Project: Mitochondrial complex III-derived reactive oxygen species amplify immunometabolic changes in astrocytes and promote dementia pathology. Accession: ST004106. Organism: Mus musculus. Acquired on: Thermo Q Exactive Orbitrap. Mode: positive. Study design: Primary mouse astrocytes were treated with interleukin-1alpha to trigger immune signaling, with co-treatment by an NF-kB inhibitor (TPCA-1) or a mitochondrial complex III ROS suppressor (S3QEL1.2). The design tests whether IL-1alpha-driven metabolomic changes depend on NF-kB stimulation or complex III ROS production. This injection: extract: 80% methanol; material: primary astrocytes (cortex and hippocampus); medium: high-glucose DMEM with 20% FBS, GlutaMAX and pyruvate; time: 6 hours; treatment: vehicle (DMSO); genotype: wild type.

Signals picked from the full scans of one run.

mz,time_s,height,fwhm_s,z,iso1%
646.281,592,4.8e5,8,1,16
925.344,592,3.8e5,11,1,55
124.024,592,3.4e5,31,-,-
772.313,592,2.8e5,9,-,-
794.796,592,2.7e5,8,-,-
86.096,592,1.7e5,12,-,-
855.307,592,1.5e5,9,-,-
856.305,592,1.4e5,8,-,-
375.188,592,1.4e5,7,-,-
586.173,592,6.2e4,11,-,-
591.731,594,4.3e5,7,1,17
537.697,594,3.2e5,12,-,-
206.073,594,1.9e5,28,-,-
802.269,594,1.5e5,12,-,-
670.241,594,1.4e5,9,-,-
720.281,594,1.3e5,7,-,-
258.001,594,1.3e5,11,-,-
71.072,594,1.0e5,12,-,-
221.012,594,5.1e4,22,-,-
88.252,594,4.8e4,8,-,-
602.724,595,2.8e5,6,-,-
115.095,595,1.5e5,7,-,-
296.056,595,7.3e4,7,-,-
74.248,595,3.8e4,6,-,-
190.129,596,4.2e5,13,-,-
465.698,596,4.1e5,6,2,52
596.715,596,3.8e5,6,2,43
520.248,596,2.1e5,7,-,-
255.093,596,1.1e5,7,-,-
913.341,597,3.8e5,7,1,42
657.240,597,3.1e5,7,1,51
372.318,597,2.4e5,451,-,-
283.116,597,1.9e5,13,-,-
799.320,597,1.6e5,6,-,-
594.248,597,1.5e5,7,-,-
271.612,597,1.4e5,7,-,-
264.143,597,1.1e5,8,-,-
416.196,597,1.0e5,6,-,-
530.206,598,5.2e5,7,1,32
345.612,598,4.6e5,8,2,70
787.307,598,2.7e5,6,-,-
301.088,598,1.8e5,8,2,50
533.696,598,1.8e5,6,-,-
72.055,598,1.7e5,18,-,-
726.765,598,1.4e5,6,-,-
269.085,598,6.1e4,6,-,-
486.169,600,3.1e5,8,2,49
692.250,600,2.7e5,7,-,-
343.164,600,2.5e5,12,-,-
579.200,600,2.0e5,8,-,-
280.070,600,1.5e5,6,-,-
163.042,600,9.2e4,14,-,-
323.081,600,5.8e4,7,-,-
566.217,601,4.9e5,7,1,31
132.085,601,4.6e5,13,-,-
598.215,601,4.2e5,8,2,92
540.177,601,3.5e5,7,1,28
350.599,601,3.2e5,5,2,42
423.147,601,3.1e5,7,1,42
168.076,601,2.5e5,16,-,-
177.074,601,2.4e5,12,-,-
357.613,601,2.3e5,7,2,54
576.188,601,2.3e5,7,-,-
87.079,601,2.0e5,14,-,-
648.204,601,1.8e5,9,-,-
518.195,601,1.7e5,9,-,-
201.071,601,1.6e5,9,-,-
280.586,601,1.2e5,5,-,-
358.613,601,1.1e5,7,-,-
155.055,601,4.9e4,9,-,-
469.663,602,4.6e5,7,2,37
468.140,602,4.2e5,14,1,10
366.115,602,3.3e5,13,-,-
243.082,602,1.9e5,16,-,-
115.050,602,1.7e5,14,-,-
191.102,602,1.4e5,19,-,-
137.045,602,1.2e5,8,-,-
151.096,602,9.9e4,8,-,-
264.118,602,5.3e4,9,-,-
120.061,603,4.3e5,7,-,-
659.238,603,3.6e5,11,1,56
405.208,603,3.0e5,13,-,-
330.122,603,2.7e5,11,2,57
271.584,603,2.3e5,12,-,-
86.096,603,1.9e5,29,-,-
529.186,603,1.4e5,7,2,98
547.192,603,1.3e5,5,-,-
502.160,603,1.2e5,21,-,-
201.559,603,1.0e5,9,-,-
288.591,603,1.0e5,8,-,-
263.090,603,9.4e4,11,-,-
120.056,603,9.4e4,18,-,-
410.629,603,9.2e4,11,-,-
184.062,603,7.3e4,17,-,-
400.637,604,3.6e5,9,-,-
401.136,604,3.1e5,11,2,55
82.052,604,2.3e5,8,-,-
120.059,604,2.3e5,8,-,-
217.066,604,2.3e5,12,-,-
521.177,604,1.4e5,8,-,-
262.128,604,1.4e5,9,-,-
472.150,604,1.4e5,6,-,-
233.062,604,1.4e5,8,-,-
731.248,604,1.1e5,5,-,-
89.060,604,9.0e4,5,-,-
202.056,605,4.8e5,18,-,-
199.056,605,4.5e5,18,1,10
230.095,605,3.8e5,11,-,-
341.107,605,3.0e5,9,2,46
511.235,605,2.5e5,8,-,-
90.057,605,2.0e5,9,-,-
331.605,605,1.9e5,11,2,66
471.150,605,1.8e5,8,2,64
302.119,605,1.4e5,13,-,-
115.086,605,1.3e5,11,-,-
332.605,605,1.2e5,7,-,-
922.320,605,1.1e5,5,-,-
158.029,605,1.0e5,11,-,-
148.097,605,8.7e4,7,-,-
164.029,605,5.9e4,19,-,-
391.134,605,4.4e4,9,-,-
261.092,607,5.1e5,12,-,-
322.097,607,3.9e5,19,-,-
164.091,607,3.5e5,12,-,-
235.079,607,2.9e5,19,-,-
218.149,607,2.3e5,11,-,-
402.627,607,2.3e5,7,-,-
130.069,607,2.1e5,11,-,-
413.212,607,2.0e5,11,-,-
140.068,607,1.4e5,18,-,-
116.143,607,1.2e5,35,-,-
331.054,607,1.2e5,5,-,-
111.068,607,1.2e5,14,-,-
139.050,607,1.1e5,17,-,-
75.063,607,1.1e5,11,-,-
306.597,607,1.1e5,8,-,-
219.116,607,1.1e5,9,-,-
190.118,607,8.1e4,7,-,-
836.284,607,7.9e4,7,-,-
547.693,607,7.9e4,7,-,-
278.071,607,3.9e4,8,-,-
362.154,608,4.3e5,11,-,-
781.297,608,4.1e5,9,1,54
662.220,608,3.4e5,8,-,-
272.017,608,3.1e5,19,-,-
116.070,608,2.9e5,25,-,-
663.223,608,2.6e5,7,1,45
488.177,608,2.6e5,9,-,-
532.679,608,2.6e5,6,2,90
530.686,608,2.6e5,9,2,88
331.614,608,2.6e5,8,2,61
532.177,608,2.4e5,7,-,-
462.156,608,1.8e5,9,-,-
179.092,608,1.6e5,21,-,-
591.714,608,1.5e5,6,-,-
143.081,608,1.4e5,14,-,-
535.235,608,1.4e5,7,-,-
543.175,608,1.4e5,9,-,-
369.060,608,1.2e5,9,-,-
418.641,608,9.0e4,6,-,-
438.218,608,8.3e4,9,-,-
487.181,608,4.4e4,8,-,-
201.087,608,4.3e4,5,-,-
120.062,609,4.5e5,8,-,-
95.060,609,4.5e5,210,-,-
170.092,609,4.3e5,21,1,17
82.052,609,4.2e5,15,-,-
213.071,609,2.7e5,16,-,-
111.055,609,2.4e5,22,-,-
112.087,609,2.2e5,20,-,-
365.202,609,1.9e5,15,-,-
442.157,609,1.8e5,13,-,-
272.085,609,1.4e5,11,-,-
228.082,609,1.3e5,11,-,-
97.076,609,1.0e5,12,-,-
297.104,609,9.3e4,9,-,-
193.081,609,8.1e4,7,-,-
266.123,609,8.0e4,8,-,-
383.115,610,3.1e5,12,-,-
177.123,610,3.0e5,18,-,-
344.089,610,1.8e5,15,-,-
92.059,610,1.6e5,14,-,-
91.052,610,1.3e5,13,-,-
590.196,610,1.2e5,11,-,-
272.108,610,1.2e5,7,-,-
333.114,610,1.2e5,13,-,-
527.156,610,1.0e5,5,-,-
759.212,610,1.0e5,12,-,-
457.145,610,1.0e5,5,-,-
175.119,610,9.1e4,15,-,-
462.141,610,8.7e4,12,-,-
323.100,610,8.6e4,15,-,-
147.112,610,7.4e4,6,-,-
156.067,611,4.4e5,16,-,-
156.089,611,3.9e5,9,-,-
367.065,611,2.7e5,14,-,-
90.058,611,2.2e5,9,-,-
219.026,611,1.8e5,13,-,-
269.039,611,1.7e5,11,-,-
262.076,611,1.7e5,16,-,-
424.129,611,1.4e5,14,-,-
236.072,611,1.3e5,14,-,-
179.056,611,1.2e5,8,-,-
397.109,611,1.1e5,5,-,-
90.091,611,9.0e4,21,-,-
652.182,611,8.8e4,7,-,-
120.080,611,8.7e4,15,-,-
308.114,611,7.5e4,8,-,-
569.110,611,7.5e4,7,-,-
263.072,611,7.1e4,9,-,-
758.217,611,6.5e4,11,-,-
407.075,612,4.9e5,14,1,21
240.095,612,4.6e5,20,-,-
406.131,612,3.9e5,13,1,26
389.047,612,2.3e5,13,-,-
274.012,612,1.3e5,14,-,-
259.092,612,1.0e5,11,-,-
326.595,612,9.6e4,6,-,-
602.188,612,8.8e4,8,-,-
82.048,612,6.4e4,17,-,-
97.039,612,6.1e4,20,-,-
196.063,614,4.9e5,15,-,-
194.032,614,4.1e5,14,-,-
389.098,614,3.2e5,9,-,-
367.120,614,2.0e5,11,-,-
171.087,614,2.0e5,15,-,-
302.134,614,1.7e5,11,-,-
406.078,614,1.3e5,12,-,-
146.980,614,1.0e5,12,-,-
84.081,614,6.9e4,29,-,-
184.108,614,6.8e4,12,-,-
370.112,614,6.2e4,5,-,-
245.112,614,4.8e4,13,-,-
250.050,615,3.6e5,15,-,-
126.022,615,3.1e5,4,-,-
138.066,615,3.1e5,15,-,-
144.982,615,2.7e5,14,-,-
309.047,615,2.0e5,7,-,-
351.068,615,1.4e5,17,-,-
216.066,615,1.4e5,15,-,-
273.036,615,1.2e5,9,-,-
278.124,615,9.4e4,9,-,-
218.045,615,8.8e4,7,-,-
391.042,615,8.5e4,12,-,-
579.150,615,7.2e4,13,-,-
241.129,615,7.0e4,9,-,-
144.102,615,6.7e4,11,-,-
152.070,615,6.7e4,12,-,-
248.112,615,6.7e4,9,-,-
533.136,615,6.6e4,5,-,-
93.044,615,6.4e4,13,-,-
128.107,615,6.3e4,8,-,-
246.181,615,6.2e4,8,-,-
156.050,615,5.8e4,8,-,-
124.076,615,5.2e4,7,-,-
205.068,615,4.9e4,9,-,-
265.064,615,4.8e4,17,-,-
140.082,615,4.4e4,5,-,-
111.079,615,4.4e4,9,-,-
312.059,616,4.1e5,8,1,20
287.065,616,4.1e5,8,-,-
350.035,616,3.2e5,7,1,16
282.042,616,3.1e5,7,-,-
467.135,616,2.1e5,15,-,-
128.070,616,2.0e5,14,-,-
238.067,616,1.7e5,14,-,-
166.097,616,1.1e5,7,-,-
243.012,616,9.9e4,6,-,-
360.073,616,9.2e4,6,-,-
166.107,616,8.4e4,20,-,-
237.196,616,8.2e4,11,-,-
495.075,616,8.1e4,6,-,-
523.143,616,6.4e4,11,-,-
289.062,616,6.2e4,7,-,-
284.039,616,6.2e4,6,-,-
324.115,616,5.6e4,7,-,-
498.118,616,5.5e4,6,-,-
226.072,616,5.4e4,19,-,-
327.007,616,5.3e4,9,-,-
256.069,616,5.0e4,6,-,-
172.116,616,4.5e4,5,-,-
241.015,617,5.1e5,8,-,-
307.025,617,2.3e5,12,-,-
321.015,617,1.2e5,7,-,-
365.104,617,1.2e5,15,-,-
320.057,617,8.7e4,7,-,-
385.003,617,7.7e4,6,-,-
163.071,617,6.8e4,8,-,-
186.034,617,6.7e4,8,-,-
229.129,617,6.5e4,5,-,-
453.095,617,6.0e4,7,-,-
156.026,617,5.5e4,11,-,-
110.060,617,5.2e4,19,-,-
145.097,617,4.7e4,12,-,-
202.180,618,3.0e5,80,-,-
376.068,618,9.7e4,5,-,-
156.054,618,9.3e4,6,-,-
413.106,618,7.9e4,7,-,-
102.091,618,6.4e4,14,-,-
168.032,618,6.3e4,9,-,-
306.029,618,6.2e4,8,-,-
195.122,618,5.0e4,7,-,-
213.142,618,5.0e4,25,-,-
172.152,618,5.0e4,11,-,-
141.066,618,4.9e4,13,-,-
186.185,618,4.9e4,14,-,-
129.102,618,4.2e4,8,-,-
445.264,618,3.9e4,7,-,-
349.117,620,4.5e5,6,-,-
171.112,620,4.2e5,25,-,-
84.044,620,3.9e5,5,-,-
190.107,620,3.2e5,15,-,-
278.065,620,2.5e5,5,-,-
151.048,620,1.7e5,5,-,-
144.077,620,1.4e5,7,-,-
142.086,620,1.3e5,6,-,-
475.050,620,1.2e5,5,-,-
165.113,620,1.0e5,8,-,-
267.049,620,9.5e4,5,-,-
206.102,620,6.3e4,9,-,-
72.081,620,5.9e4,21,-,-
138.055,620,5.9e4,12,-,-
332.144,620,5.8e4,17,-,-
176.091,620,5.2e4,12,-,-
181.162,620,5.1e4,15,-,-
111.091,620,5.0e4,13,-,-
158.096,620,4.8e4,9,-,-
402.093,621,5.1e5,5,-,-
117.066,621,4.2e5,8,-,-
367.149,621,4.2e5,6,-,-
214.090,621,4.2e5,5,-,-
278.992,621,3.7e5,5,-,-
214.049,621,3.6e5,11,-,-
190.118,621,3.4e5,5,-,-
382.025,621,3.2e5,5,-,-
194.084,621,3.2e5,7,-,-
173.023,621,2.9e5,5,-,-
298.037,621,2.8e5,5,-,-
188.004,621,2.7e5,5,-,-
312.116,621,2.6e5,4,-,-
362.101,621,2.5e5,6,-,-
145.049,621,2.4e5,8,-,-
74.096,621,2.3e5,29,-,-
215.069,621,2.3e5,4,-,-
86.060,621,2.2e5,18,-,-
111.026,621,1.8e5,8,-,-
265.085,621,1.8e5,5,-,-
246.097,621,1.8e5,4,-,-
204.086,621,1.6e5,6,-,-
205.060,621,1.6e5,5,-,-
251.123,621,1.6e5,5,-,-
273.018,621,1.5e5,4,-,-
192.086,621,1.4e5,5,-,-
323.109,621,1.4e5,15,-,-
160.060,621,1.4e5,9,-,-
161.128,621,1.4e5,5,-,-
389.166,621,1.3e5,7,-,-
106.086,621,1.2e5,12,-,-
188.091,621,1.1e5,5,-,-
247.972,621,1.1e5,5,-,-
88.076,621,1.1e5,15,-,-
257.010,621,1.0e5,4,-,-
507.041,621,9.7e4,8,-,-
159.157,621,9.5e4,15,-,-
150.058,621,8.8e4,14,-,-
136.075,621,6.2e4,20,-,-
216.046,621,4.7e4,7,-,-
130.044,622,3.5e5,5,-,-
216.086,622,2.7e5,5,-,-
102.128,622,2.6e5,227,-,-
330.139,622,2.6e5,5,-,-
366.132,622,2.3e5,12,-,-
301.074,622,1.7e5,4,-,-
151.053,622,1.6e5,9,-,-
127.039,622,1.2e5,8,-,-
182.048,622,6.5e4,6,-,-
192.123,623,3.2e5,7,-,-
198.003,623,2.8e5,33,-,-
287.043,624,5.1e5,22,-,-
495.062,624,4.0e5,21,-,-
79.006,624,3.5e5,22,-,-
662.059,624,3.5e5,25,-,-
609.055,624,3.3e5,12,-,-
603.064,624,2.5e5,7,1,57
397.043,624,2.2e5,11,-,-
445.053,624,2.1e5,20,-,-
266.020,624,1.9e5,19,-,-
79.005,624,1.4e5,22,-,-
79.449,624,1.4e5,21,-,-
189.030,624,1.4e5,21,-,-
141.006,624,1.1e5,14,-,-
78.783,624,7.6e4,19,-,-
79.228,625,4.5e5,21,-,-
79.450,625,3.7e5,21,-,-
664.056,625,3.0e5,20,-,-
723.050,625,2.4e5,24,-,-
419.551,625,2.0e5,5,-,-
337.050,625,1.9e5,14,-,-
79.227,625,1.8e5,20,-,-
452.044,625,1.8e5,12,-,-
